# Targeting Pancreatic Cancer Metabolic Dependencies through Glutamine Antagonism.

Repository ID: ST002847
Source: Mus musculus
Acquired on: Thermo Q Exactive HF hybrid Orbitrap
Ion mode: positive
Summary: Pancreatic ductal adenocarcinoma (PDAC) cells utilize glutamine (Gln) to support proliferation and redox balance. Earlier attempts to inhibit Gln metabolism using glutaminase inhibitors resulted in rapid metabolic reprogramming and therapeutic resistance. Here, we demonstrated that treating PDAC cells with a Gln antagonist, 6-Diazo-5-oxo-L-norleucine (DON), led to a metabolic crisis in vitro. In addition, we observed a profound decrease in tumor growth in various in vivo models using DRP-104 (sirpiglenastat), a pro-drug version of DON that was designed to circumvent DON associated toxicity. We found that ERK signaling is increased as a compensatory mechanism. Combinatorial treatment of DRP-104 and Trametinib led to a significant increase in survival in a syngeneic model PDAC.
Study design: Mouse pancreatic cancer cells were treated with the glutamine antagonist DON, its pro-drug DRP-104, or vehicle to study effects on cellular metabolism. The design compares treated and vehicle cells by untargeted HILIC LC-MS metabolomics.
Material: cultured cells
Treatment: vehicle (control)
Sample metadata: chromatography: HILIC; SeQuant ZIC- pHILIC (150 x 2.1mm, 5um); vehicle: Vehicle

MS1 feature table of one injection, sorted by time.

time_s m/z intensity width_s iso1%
137 834.5984 1.7e5 40 -
137 801.6182 1.1e5 32 52
137 839.6327 1.1e5 37 -
137 795.6286 9.7e4 47 -
137 878.5726 9.4e4 12 -
137 828.6824 8.3e4 36 -
137 841.6483 8.0e4 28 -
137 721.5557 7.5e4 18 -
137 889.5785 7.2e4 10 78
137 902.3921 7.1e4 12 -
137 589.5537 6.7e4 22 -
137 816.7008 6.7e4 10 -
137 749.5300 6.6e4 21 -
137 653.5482 5.8e4 18 -
137 782.6046 5.1e4 16 -
137 854.5707 4.9e4 9 -
137 121.9231 4.7e4 14 -
137 731.6038 4.6e4 18 -
139 124.0869 2.1e5 11 -
139 802.6659 1.8e5 28 51
139 536.5019 1.7e5 26 -
139 487.2956 1.6e5 16 -
139 705.5890 1.5e5 37 49
139 78.0472 1.4e5 8 -
139 637.3037 1.3e5 14 -
139 78.0119 1.0e5 38 -
139 885.3652 9.7e4 16 -
139 81.0453 9.5e4 127 -
139 706.5724 9.3e4 14 -
139 628.1933 8.3e4 14 -
139 78.0398 8.1e4 21 -
139 121.8842 8.0e4 35 -
139 793.6134 7.9e4 37 -
139 78.0363 5.7e4 18 -
141 371.3147 2.0e5 25 -
141 676.4893 1.8e5 26 52
141 78.0350 1.8e5 26 -
141 371.1004 1.5e5 18 -
141 223.0634 9.2e4 24 -
141 469.1136 8.3e4 8 -
141 78.0202 8.1e4 32 -
141 756.5882 7.5e4 30 -
141 664.5254 7.1e4 32 -
141 802.5923 7.0e4 24 -
141 403.2821 6.7e4 15 -
141 463.3770 6.5e4 12 -
141 804.5514 5.3e4 16 -
143 806.5675 2.2e5 26 -
143 792.5876 1.9e5 31 60
143 310.0412 1.7e5 21 -
143 728.5208 1.5e5 28 54
143 113.1326 1.4e5 10 -
143 420.3306 1.4e5 59 -
143 838.6293 1.4e5 40 -
143 840.6452 1.4e5 35 -
143 776.5780 1.4e5 25 49
143 820.6176 1.3e5 35 -
143 344.0750 1.2e5 25 -
143 804.6090 1.2e5 35 65
143 78.0566 1.1e5 23 -
143 383.3298 1.0e5 42 -
143 467.1177 1.0e5 19 -
143 818.6027 1.0e5 37 -
143 121.9737 9.9e4 25 -
143 407.2783 9.8e4 24 -
143 389.2678 8.5e4 9 -
143 692.5209 8.5e4 33 -
143 611.5402 7.6e4 24 -
143 285.2418 7.5e4 48 -
143 714.5411 7.5e4 28 -
143 702.2118 7.3e4 8 -
143 355.0694 7.3e4 10 -
143 447.3458 6.8e4 10 -
143 823.6384 6.8e4 26 -
143 521.5108 6.5e4 21 -
143 219.1739 6.5e4 12 -
143 748.5472 6.2e4 23 -
143 78.0007 5.8e4 64 -
143 78.0100 5.7e4 14 -
143 796.5827 5.4e4 16 -
143 767.5978 5.3e4 18 -
143 487.5470 5.1e4 19 -
143 818.6248 4.8e4 18 -
143 78.0192 4.4e4 21 -
145 820.6406 2.3e5 38 51
145 78.0455 2.2e5 21 -
145 708.5426 1.8e5 34 -
145 167.0338 1.7e5 19 -
145 792.6094 1.6e5 37 -
145 487.7164 1.6e5 15 -
145 675.5414 1.2e5 32 -
145 334.3095 1.1e5 35 -
145 379.3195 8.9e4 26 -
145 78.0213 8.5e4 37 -
145 767.5755 8.1e4 34 -
145 688.5259 7.9e4 26 -
145 727.5448 7.9e4 47 -
145 405.2991 6.9e4 13 -
145 482.4042 6.5e4 22 -
145 774.5619 6.3e4 23 -
145 368.3876 5.4e4 13 -
145 374.3259 5.3e4 22 -
145 846.6568 4.8e4 14 -
145 826.6654 4.8e4 23 -
145 93.7653 4.4e4 26 -
145 78.0311 3.7e4 14 -
147 353.3038 1.7e5 24 -
147 754.5368 1.6e5 35 55
147 680.4784 1.5e5 23 43
147 720.5510 1.4e5 28 -
147 344.3233 1.3e5 34 -
147 429.3718 1.1e5 19 -
147 265.2520 9.8e4 40 -
147 121.8852 9.5e4 40 -
147 121.9399 7.8e4 49 -
147 537.5057 7.7e4 26 -
147 419.3147 7.7e4 35 -
147 367.3352 6.8e4 21 -
147 584.5232 6.6e4 28 -
147 543.3814 6.2e4 9 -
147 78.0388 5.9e4 32 -
149 360.3462 2.1e5 28 -
149 766.5362 2.1e5 35 49
149 768.5530 2.1e5 58 -
149 405.3564 2.1e5 29 -
149 352.3201 1.7e5 35 -
149 833.5853 1.6e5 32 -
149 381.2991 1.6e5 32 -
149 321.3145 1.5e5 28 -
149 716.5216 1.4e5 35 48
149 432.3672 1.4e5 36 38
149 751.5445 1.3e5 52 -
149 441.3539 1.2e5 35 -
149 345.3355 1.2e5 28 -
149 766.5942 1.1e5 41 -
149 121.9036 9.0e4 41 -
149 690.5047 8.5e4 47 -
149 366.3723 8.2e4 32 -
149 798.5981 8.1e4 47 -
149 438.3779 7.6e4 17 -
149 287.2365 7.5e4 12 -
149 329.2678 7.1e4 32 -
149 78.0501 6.4e4 19 -
149 121.9389 5.9e4 29 -
149 755.5749 4.9e4 19 -
150 310.3097 2.3e5 43 25
150 357.2991 2.1e5 29 24
150 121.9520 2.0e5 18 -
150 78.0468 1.8e5 20 -
150 766.5723 1.6e5 30 -
150 748.5258 1.1e5 38 -
150 835.6018 9.9e4 30 -
150 78.0252 9.5e4 28 -
150 606.4476 9.3e4 34 -
150 822.6337 9.1e4 48 -
150 375.3094 8.6e4 26 -
150 354.3358 8.5e4 20 -
150 824.6500 8.5e4 42 -
150 396.3310 8.3e4 26 -
150 78.0579 8.2e4 7 -
150 700.5251 8.0e4 37 -
150 398.3258 6.3e4 13 -
150 821.6216 6.3e4 21 -
150 399.3465 5.9e4 20 -
150 705.5596 5.5e4 21 -
150 121.8626 4.3e4 23 -
152 439.3380 2.2e5 41 -
152 78.0344 2.2e5 23 -
152 794.6253 1.9e5 42 -
152 422.3830 1.4e5 32 -
152 728.5568 1.2e5 130 -
152 326.3045 9.7e4 25 -
152 340.3564 7.7e4 22 -
152 121.9342 7.2e4 32 -
152 121.9448 6.1e4 28 -
154 121.9066 2.3e5 9 -
154 361.3303 2.2e5 38 -
154 377.3251 2.1e5 24 -
154 379.2833 1.7e5 27 -
154 350.3256 1.1e5 26 -
154 781.5545 1.1e5 39 -
154 769.5554 1.0e5 56 -
154 78.0572 1.0e5 38 -
154 742.5373 8.3e4 40 -
154 355.2878 7.3e4 17 -
154 319.2835 5.8e4 14 -
154 672.6116 5.7e4 26 -
156 750.5408 2.3e5 48 -
156 745.5562 2.1e5 46 -
156 752.5570 1.9e5 111 62
156 394.3517 1.5e5 28 -
156 487.7241 1.4e5 28 -
156 299.2575 1.2e5 18 -
156 740.5207 1.1e5 32 -
156 272.2003 1.1e5 26 -
156 837.6176 1.1e5 54 -
156 363.2884 1.0e5 37 -
156 807.5701 1.0e5 35 -
156 791.6247 1.0e5 49 -
156 754.5716 9.9e4 31 -
156 740.5566 9.6e4 18 -
156 465.3776 9.1e4 24 -
156 359.3145 7.6e4 33 -
156 500.3780 7.1e4 23 -
156 271.2262 6.8e4 21 -
156 278.2473 6.6e4 50 -
156 384.2201 6.4e4 37 -
156 608.4631 5.8e4 28 -
156 174.1276 5.6e4 18 -
156 438.4050 5.2e4 25 -
156 121.9569 5.1e4 28 -
158 307.1897 1.8e5 18 -
158 341.3042 1.7e5 39 -
158 726.5422 1.7e5 47 -
158 315.2888 1.2e5 30 -
158 378.3568 1.0e5 32 -
158 610.5384 9.5e4 46 -
158 731.5756 9.4e4 37 -
158 78.0398 8.8e4 40 -
158 689.5568 8.4e4 30 -
158 748.5773 7.9e4 52 -
158 385.2916 7.7e4 39 -
158 297.2417 7.6e4 15 -
158 97.1015 6.4e4 17 -
158 78.0433 5.9e4 28 -
158 440.3416 5.6e4 21 -
158 396.3100 5.6e4 24 -
159 327.0073 2.0e5 30 -
159 78.0236 1.8e5 18 -
159 601.3330 1.5e5 33 -
159 303.2311 1.4e5 20 -
159 294.2057 1.4e5 25 -
159 335.2783 1.3e5 27 -
159 305.2467 1.2e5 14 -
159 291.2521 1.2e5 21 -
159 414.3261 1.2e5 45 -
159 228.2318 1.1e5 33 -
159 333.2992 1.1e5 26 -
159 308.2788 1.1e5 24 -
159 292.1027 1.0e5 15 -
159 373.3302 1.0e5 35 -
159 815.6950 1.0e5 40 -
159 121.9256 8.2e4 40 -
159 78.0371 7.3e4 28 -
159 544.3371 6.1e4 40 -
159 552.4015 6.0e4 16 -
159 349.2938 5.7e4 14 -
159 78.0511 5.5e4 32 -
159 623.3175 4.6e4 21 -
161 121.9053 2.2e5 9 -
161 329.0043 2.1e5 32 -
161 221.1169 1.8e5 29 -
161 583.3225 1.8e5 37 -
161 387.1920 1.7e5 19 -
161 78.0326 1.6e5 7 -
161 121.9485 1.6e5 7 -
161 526.3127 1.5e5 35 -
161 352.3049 1.5e5 22 -
161 279.2314 1.1e5 21 -
161 140.0105 9.4e4 50 -
161 295.1897 9.0e4 22 -
161 378.3206 7.1e4 34 -
161 263.2364 6.6e4 29 -
161 336.3098 6.3e4 11 -
161 334.3308 5.6e4 32 -
161 657.2334 5.5e4 14 -
163 256.2630 2.1e5 33 -
163 263.2000 1.6e5 13 -
163 442.3363 1.6e5 22 -
163 277.1792 1.4e5 18 -
163 171.1378 1.4e5 46 -
163 311.1845 1.3e5 15 -
163 578.4162 1.1e5 24 -
163 121.9736 8.8e4 24 -
163 281.2469 7.7e4 18 -
163 331.0014 7.3e4 20 -
163 135.1166 6.6e4 26 -
163 253.1064 5.8e4 10 -
163 582.3107 5.3e4 36 -
163 277.2158 4.6e4 18 -
165 78.0230 2.1e5 27 -
165 466.3279 1.7e5 40 29
165 239.1273 1.3e5 21 -
165 161.0959 8.9e4 38 -
165 551.3884 7.5e4 43 -
165 209.1897 7.1e4 18 -
165 265.1793 6.9e4 12 -
165 105.0701 5.4e4 43 -
165 310.2581 5.3e4 76 -
165 232.1692 4.8e4 10 -
166 78.0457 2.3e5 26 -
166 384.2945 1.9e5 18 -
166 361.2937 1.4e5 29 -
166 95.0859 1.4e5 40 -
166 390.3286 1.2e5 36 -
166 206.1030 1.0e5 19 -
166 471.1039 7.9e4 42 -
166 195.0650 7.8e4 15 -
166 331.2834 7.6e4 26 -
166 584.3261 7.6e4 38 -
166 262.1434 6.7e4 15 -
166 605.3061 6.4e4 14 -
166 148.9902 6.2e4 14 -
166 203.1062 6.1e4 10 -
166 123.1170 6.0e4 18 -
166 317.2104 5.9e4 19 -
166 269.2107 5.3e4 14 -
168 599.3168 1.5e5 26 -
168 91.0547 1.2e5 40 -
168 200.2007 1.2e5 17 -
168 328.2108 9.6e4 11 -
168 255.1222 9.5e4 13 -
168 195.1014 9.2e4 14 -
168 78.0571 9.1e4 9 -
168 546.3538 6.2e4 34 -
168 452.2201 5.8e4 11 -
168 123.0552 5.1e4 20 -
169 581.3065 1.7e5 29 -
169 367.2681 1.2e5 19 -
169 211.1691 1.1e5 18 -
169 81.0704 6.7e4 43 -
170 121.9528 1.7e5 15 -
170 229.1989 1.4e5 21 -
170 163.0751 1.3e5 19 -
170 175.1480 9.7e4 21 -
170 209.1535 7.6e4 22 -
170 191.1640 7.4e4 8 -
170 639.5734 6.6e4 48 -
170 186.1851 5.5e4 10 -
170 237.1846 5.1e4 19 -
170 139.1353 5.1e4 8 -
172 121.9298 2.2e5 9 -
172 192.1381 1.7e5 16 -
172 525.3731 1.5e5 46 -
172 434.3383 1.4e5 38 -
172 204.0872 1.0e5 26 -
172 341.0404 8.8e4 10 -
172 249.1844 7.8e4 46 -
172 506.3594 6.9e4 27 -
172 398.2739 4.0e4 11 -
173 525.3004 7.6e4 35 -
173 105.0337 7.1e4 17 -
173 187.1262 6.0e4 11 -
173 552.4010 5.4e4 29 -
173 219.1377 5.1e4 18 -
173 408.3229 4.7e4 18 -
173 325.2479 4.1e4 9 -
174 121.9091 1.8e5 14 -
174 163.1116 1.3e5 15 -
174 487.7283 1.2e5 28 -
174 235.1325 7.3e4 23 -
174 511.3940 6.7e4 49 -
174 194.1173 6.4e4 98 -
174 224.1852 5.7e4 11 -
174 326.2530 5.3e4 12 -
174 510.3543 5.1e4 24 -
175 78.0239 1.8e5 33 -
175 482.3227 1.7e5 38 -
175 214.1797 1.5e5 23 -
175 107.0705 7.0e4 11 -
175 217.1068 6.8e4 23 -
175 200.1642 6.0e4 13 -
175 454.3280 5.5e4 25 -
175 78.0510 4.2e4 7 -
176 464.3121 1.4e5 36 -
176 172.1694 1.3e5 18 -
176 258.1153 1.1e5 11 -
176 279.0928 8.2e4 18 -
176 177.1272 7.1e4 18 -
176 211.1328 6.7e4 14 -
176 217.1220 5.8e4 15 -
176 89.0601 5.5e4 13 -
176 193.1221 5.0e4 24 -
178 510.3904 2.3e5 48 -
178 480.3435 1.6e5 40 -
178 78.0356 1.3e5 7 -
178 109.1013 1.2e5 38 -
178 262.1225 9.9e4 13 -
178 88.0220 7.5e4 20 -
178 481.3106 7.4e4 30 -
178 151.1116 6.1e4 28 -
178 195.1378 5.2e4 28 -
178 221.1532 4.7e4 14 -
178 191.1428 4.5e4 6 -
178 468.3440 4.1e4 9 -
178 664.5256 3.7e4 18 -
179 319.2260 2.1e5 15 -
179 509.3779 1.7e5 39 -
179 118.0652 1.7e5 35 -
179 239.0303 1.5e5 16 -
179 454.2918 9.8e4 27 -
179 520.3386 9.1e4 26 -
179 370.3540 6.9e4 79 -
179 502.2913 6.2e4 33 -
179 133.1011 6.0e4 25 -
179 213.1593 5.9e4 19 -
179 440.3125 5.6e4 24 -
179 121.9735 5.4e4 40 -
179 211.0964 5.4e4 11 -
179 483.3266 4.9e4 31 -
